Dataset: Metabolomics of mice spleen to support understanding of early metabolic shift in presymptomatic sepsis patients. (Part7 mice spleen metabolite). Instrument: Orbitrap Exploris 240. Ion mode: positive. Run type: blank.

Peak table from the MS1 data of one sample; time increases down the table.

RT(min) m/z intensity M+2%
13.21 532.710 7.8e4 -
13.21 148.097 7.0e4 -
13.21 313.310 6.7e4 -
13.21 454.767 5.9e4 -
13.21 426.366 5.8e4 -
13.22 467.301 6.8e4 -
13.22 448.350 6.6e4 -
13.22 153.127 6.5e4 -
13.22 716.438 6.1e4 -
13.22 253.946 5.9e4 -
13.22 281.211 5.6e4 -
13.23 187.096 7.4e4 -
13.23 85.101 6.2e4 -
13.23 431.778 5.8e4 -
13.24 206.988 6.8e4 -
13.24 315.253 5.3e4 -
13.25 96.044 7.5e4 -
13.25 230.183 6.6e4 -
13.25 268.227 6.2e4 -
13.25 343.296 6.1e4 -
13.25 121.954 6.0e4 -
13.25 700.521 4.8e4 -
13.26 584.473 2.7e5 -
13.26 595.372 7.8e4 -
13.26 313.178 6.1e4 -
13.26 397.272 6.0e4 -
13.26 664.661 5.5e4 -
13.27 565.855 9.4e4 -
13.27 694.496 7.8e4 -
13.27 199.133 6.9e4 -
13.27 229.143 6.6e4 -
13.27 158.962 5.8e4 -
13.27 142.086 5.8e4 -
13.27 320.920 5.3e4 -
13.27 573.358 5.3e4 -
13.27 337.932 4.7e4 -
13.29 665.460 7.7e4 -
13.29 139.112 7.5e4 -
13.29 197.117 7.1e4 -
13.29 481.891 5.9e4 -
13.29 150.112 5.7e4 -
13.30 540.447 3.2e5 -
13.30 113.096 9.1e4 -
13.30 185.154 6.8e4 -
13.30 587.868 6.6e4 -
13.30 319.284 6.4e4 -
13.30 181.987 6.2e4 -
13.30 684.203 6.1e4 -
13.30 269.137 5.7e4 -
13.30 135.080 5.6e4 -
13.30 445.289 4.9e4 -
13.31 297.242 6.6e4 -
13.31 245.051 5.7e4 -
13.31 170.154 5.2e4 -
13.32 365.303 7.6e4 -
13.32 84.044 6.9e4 -
13.32 155.047 6.6e4 -
13.32 469.329 6.5e4 -
13.32 701.410 6.1e4 -
13.32 804.489 6.0e4 -
13.32 225.110 5.9e4 -
13.32 183.174 5.8e4 -
13.32 215.164 5.3e4 -
13.33 541.450 8.4e4 -
13.33 347.125 7.8e4 -
13.33 656.494 7.2e4 -
13.33 143.107 6.8e4 -
13.33 287.269 6.3e4 -
13.33 522.597 6.1e4 -
13.33 237.221 6.1e4 -
13.33 177.956 6.0e4 -
13.33 202.144 5.2e4 -
13.35 244.227 7.7e4 -
13.35 431.777 7.1e4 -
13.35 300.290 6.5e4 -
13.35 315.253 5.0e4 -
13.36 497.424 8.7e4 -
13.36 127.112 7.2e4 -
13.36 127.075 6.8e4 -
13.36 440.268 5.4e4 -
13.37 521.829 8.2e4 -
13.37 103.050 7.4e4 -
13.37 192.008 4.9e4 -
13.38 195.101 6.3e4 -
13.38 93.070 5.8e4 -
13.38 514.789 5.6e4 -
13.38 119.085 5.3e4 -
13.39 496.421 2.8e5 -
13.39 369.240 5.1e4 -
13.41 253.180 8.2e4 -
13.41 253.143 7.7e4 -
13.41 207.174 5.9e4 -
13.41 311.294 5.7e4 -
13.42 612.468 8.6e4 -
13.42 213.160 8.5e4 -
13.42 336.326 7.6e4 -
13.42 337.271 7.2e4 -
13.42 246.178 6.6e4 -
13.42 684.202 6.4e4 -
13.42 150.112 5.7e4 -
